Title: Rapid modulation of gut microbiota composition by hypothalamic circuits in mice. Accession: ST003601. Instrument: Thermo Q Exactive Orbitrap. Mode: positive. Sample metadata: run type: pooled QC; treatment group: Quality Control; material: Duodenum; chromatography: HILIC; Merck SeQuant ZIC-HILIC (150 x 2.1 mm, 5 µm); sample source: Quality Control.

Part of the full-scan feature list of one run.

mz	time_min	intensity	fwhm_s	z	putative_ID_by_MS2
189.1346	18.19	2.4e6	13	1
90.0914	18.29	6.0e6	74	-
95.0604	18.72	3.9e6	19	-	C5H7N2+
100.0757	18.72	2.0e6	238	-
105.0424	18.78	2.1e6	154	-	C4H6N2Na+
90.0550	18.88	8.2e6	80	-
132.1019	18.88	7.1e6	39	-
83.0604	19.04	3.8e7	16	-
64.0160	19.10	2.3e6	116	-
83.0604	19.15	4.1e7	29	-
95.0604	19.15	4.3e6	64	-	C5H7N2+
74.0965	19.15	1.8e6	154	-
126.1025	19.20	2.1e6	16	1	C6H12N3+
132.1019	19.36	7.8e6	93	-
90.0913	19.42	5.3e6	32	-
74.0965	19.42	1.8e6	32	-
188.1757	19.47	2.6e6	16	1	C9H22N3O+
64.0160	19.47	2.5e6	58	-
83.0604	19.79	4.2e7	42	-
90.0913	19.84	4.8e6	42	-
112.0870	20.01	6.2e6	19	1	Histamine, C5H9N3 [M+H]+
95.0604	20.06	4.0e6	16	-	C5H7N2+
90.0550	20.22	6.3e6	26	-
83.0604	20.27	4.1e7	13	-
74.0965	20.27	1.7e6	35	-
83.0604	20.38	4.0e7	32	-
90.0549	20.38	2.4e6	13	-
167.0128	20.48	3.2e6	42	1
74.0965	20.48	1.9e6	55	-
83.0604	20.75	4.0e7	19	-
83.0604	20.91	3.6e7	19	-
118.0862	21.07	2.2e6	13	-
151.0615	21.07	2.2e6	13	-
81.0448	21.13	1.2e7	58	-	C4H5N2+
83.0604	21.18	4.1e7	58	-
151.0614	21.34	2.4e6	16	-	C6H7N4O+
90.0550	21.45	3.2e6	16	-
89.1073	21.72	2.3e6	10	1
151.0614	21.77	3.3e6	80	-	C6H7N4O+
137.0458	21.77	2.3e6	119	-
90.0914	21.82	5.0e6	109	-
95.0604	21.82	4.2e6	26	-	C5H7N2+
114.0662	21.88	2.8e7	349	1
132.1019	21.93	1.2e7	19	-
90.0550	21.93	7.9e6	35	-
81.0448	21.99	1.0e7	13	-
64.0160	21.99	2.5e6	45	-
100.0757	22.25	2.2e6	83	-
116.0706	22.41	3.4e6	77	-
166.0862	22.41	2.9e6	135	-	Phenylalanine, C9H11NO2 [M+H]+
64.0160	22.41	2.4e6	25	-
83.0604	22.46	4.3e7	51	-
90.0550	22.57	1.4e7	22	1
118.0862	22.57	5.0e6	99	-
76.0394	22.57	2.1e6	29	-
83.0604	22.62	4.7e7	13	1
81.0448	22.62	1.2e7	54	-	C4H5N2+
90.0913	22.62	4.9e6	51	-
95.0604	22.62	4.5e6	61	-	C5H7N2+
105.0424	22.62	2.6e6	375	1	C4H6N2Na+
84.0637	22.62	2.3e6	151	-
74.0965	22.62	1.9e6	176	-
83.0604	22.89	3.9e7	13	-
151.0614	22.94	2.6e6	16	-	C6H7N4O+
100.0757	23.00	2.3e6	16	-
90.0550	23.21	4.6e6	42	-
83.0604	23.32	4.1e7	58	-
95.0604	23.32	4.0e6	45	-	C5H7N2+
95.0604	23.69	4.0e6	19	-	C5H7N2+
137.0458	23.69	2.2e6	96	-
90.0550	23.74	6.9e6	19	-
64.0160	23.74	2.3e6	22	-
81.0449	24.17	1.2e7	13	-
95.0604	24.17	4.0e6	32	-	C5H7N2+
83.0604	24.38	4.5e7	29	-
90.0550	24.38	7.9e6	83	-
74.0965	24.38	1.7e6	29	-
151.0615	24.54	3.1e6	96	-	C6H7N4O+
83.0604	24.60	4.7e7	32	-
132.1019	24.60	1.8e7	13	1
118.0862	24.60	7.6e6	13	-
116.0706	24.60	2.5e6	112	-
100.0757	24.76	2.1e6	26	-
132.1019	24.81	6.9e6	48	-
116.0706	24.81	2.7e6	58	-
151.0614	24.97	3.5e6	48	-	C6H7N4O+
137.0458	24.97	2.6e6	48	-
64.0160	25.02	2.5e6	83	-
83.0604	25.08	4.9e7	32	1
81.0448	25.08	1.5e7	61	-	C4H5N2+
95.0604	25.08	5.5e6	29	-	C5H7N2+
90.0914	25.08	5.3e6	166	-
100.0757	25.08	2.3e6	38	-
118.0862	25.45	4.6e6	48	-
83.0603	25.51	4.8e7	13	-
132.1019	25.61	4.4e6	22	-	C6H14NO2+
95.0604	25.67	5.4e6	32	-	C5H7N2+
151.0614	25.67	3.1e6	22	-	C6H7N4O+
137.0458	25.72	2.1e6	42	-
90.0550	25.77	3.4e6	35	-
100.0757	25.88	2.7e6	42	-	C5H10NO+
83.0604	25.93	5.7e7	42	-
132.1019	25.93	3.7e6	19	-	C6H14NO2+
64.0160	25.93	2.6e6	109	-
151.0614	25.93	2.2e6	19	-	C6H7N4O+
100.0757	26.41	2.5e6	22	-	C5H10NO+
151.0614	26.47	4.0e6	22	-	C6H7N4O+
137.0458	26.47	2.4e6	13	-
81.0448	26.52	1.6e7	13	-
84.0637	26.52	2.7e6	16	-
132.1019	26.57	4.5e6	51	-
90.0550	26.57	4.1e6	48	-
118.0862	26.57	3.1e6	61	-	C5H12NO2+
105.0423	26.63	2.6e6	77	-	C4H6N2Na+
83.0604	26.68	6.1e7	32	-
81.0448	26.68	1.8e7	26	-
95.0604	26.68	7.3e6	13	-	C5H7N2+
90.0914	26.68	5.7e6	90	-
137.0458	26.68	2.0e6	29	-
100.0757	26.73	2.4e6	29	-
95.0604	27.06	7.8e6	16	-	C5H7N2+
151.0614	27.27	2.7e6	38	-	C6H7N4O+
83.0604	27.38	6.2e7	13	1
107.9668	27.38	1.7e6	317	-
132.1019	27.43	4.2e6	38	-	C6H14NO2+
100.0757	27.59	2.8e6	38	-
83.0604	27.80	8.8e7	29	1
81.0448	27.80	1.9e7	71	1	C4H5N2+
95.0604	27.80	8.5e6	64	1	C5H7N2+
118.0862	27.80	3.3e6	71	-	C5H12NO2+
90.0550	27.86	3.5e6	67	-
151.0614	27.91	3.0e6	32	-	C6H7N4O+
100.0757	28.12	2.9e6	32	1
81.0448	28.18	1.9e7	23	-
95.0604	28.18	8.1e6	90	-	C5H7N2+
90.0913	28.18	5.6e6	51	-
132.1019	28.18	4.8e6	45	-	C6H14NO2+
90.0550	28.23	3.7e6	29	-
84.0807	28.34	3.1e6	48	-
83.0604	28.55	1.0e8	48	-
132.1019	28.55	4.9e6	32	-	C6H14NO2+
90.0550	28.55	3.8e6	16	-
151.0614	28.55	3.1e6	16	-	C6H7N4O+
84.0636	28.72	4.6e6	13	-
84.0637	28.88	4.8e6	16	-
84.0807	28.88	4.2e6	39	-
90.0549	28.88	3.5e6	13	-
151.0614	28.88	2.6e6	13	-	C6H7N4O+
130.0863	28.88	2.0e6	109	-	C6H12NO2+
90.0913	28.93	5.2e6	48	-
116.0706	28.93	1.8e6	87	-
84.0636	28.98	5.1e6	16	1
84.0807	29.04	4.6e6	19	-
132.1019	29.04	4.5e6	25	-
90.0549	29.04	3.7e6	25	-
151.0614	29.04	2.9e6	29	-	C6H7N4O+
81.0448	29.09	1.8e7	22	-	C4H5N2+
84.0637	29.09	5.9e6	25	1
84.0807	29.25	4.6e6	22	1
83.0604	29.30	1.2e8	48	-
84.0807	29.46	4.1e6	19	-
90.0549	29.46	3.6e6	10	-
83.0604	29.51	9.9e7	32	1
81.0448	29.51	1.6e7	19	-	C4H5N2+
132.1019	29.51	4.5e6	16	-
151.0614	29.51	2.6e6	55	-	C6H7N4O+
130.0862	29.51	2.3e6	58	-	C6H12NO2+
81.0449	29.67	1.3e7	13	-	C4H5N2+
90.0549	29.83	3.5e6	23	-
83.0603	30.00	6.5e7	36	-
90.0913	30.00	4.5e6	48	-
130.0862	30.00	2.5e6	26	-	C6H12NO2+
132.1018	30.05	5.2e6	42	-	C6H14NO2+
118.0862	30.05	3.5e6	129	-	C5H12NO2+
116.0705	30.05	2.0e6	42	-
144.9821	30.05	1.9e6	199	-
81.0448	30.11	1.6e7	23	1
84.0807	30.11	1.7e6	19	-
95.0605	30.37	5.8e6	13	-
132.1019	30.48	5.1e6	19	-	C6H14NO2+
83.0604	30.53	5.6e7	45	-
151.0614	30.53	2.4e6	19	-	C6H7N4O+
116.0706	30.53	2.0e6	52	-
132.1019	30.80	5.1e6	32	-	C6H14NO2+
90.0550	30.80	4.0e6	35	-
81.0448	31.02	1.6e7	19	-
151.0614	31.02	2.5e6	32	-	C6H7N4O+
144.9821	31.02	2.1e6	52	-
95.0604	31.23	7.3e6	13	-
90.0913	31.23	4.2e6	77	-
151.0614	31.82	2.6e6	42	-	C6H7N4O+
100.0757	31.93	1.8e6	78	-
90.0550	31.99	4.0e6	42	-
144.9821	31.99	2.9e6	58	-
84.0637	32.10	3.1e6	58	-
83.0604	32.15	5.8e7	23	1
81.0448	32.15	1.6e7	52	-	C4H5N2+
132.1019	32.15	5.4e6	81	-	C6H14NO2+
90.0913	32.15	4.3e6	42	-
118.0862	32.15	3.6e6	129	-	C5H12NO2+
116.0706	32.15	2.0e6	78	-	C5H10NO2+
84.0807	32.15	1.8e6	133	-	C5H10N+
144.9821	32.26	2.9e6	20	-
151.0614	32.31	2.7e6	20	-	C6H7N4O+
83.0604	32.37	5.5e7	32	-
90.0549	32.53	3.9e6	16	-
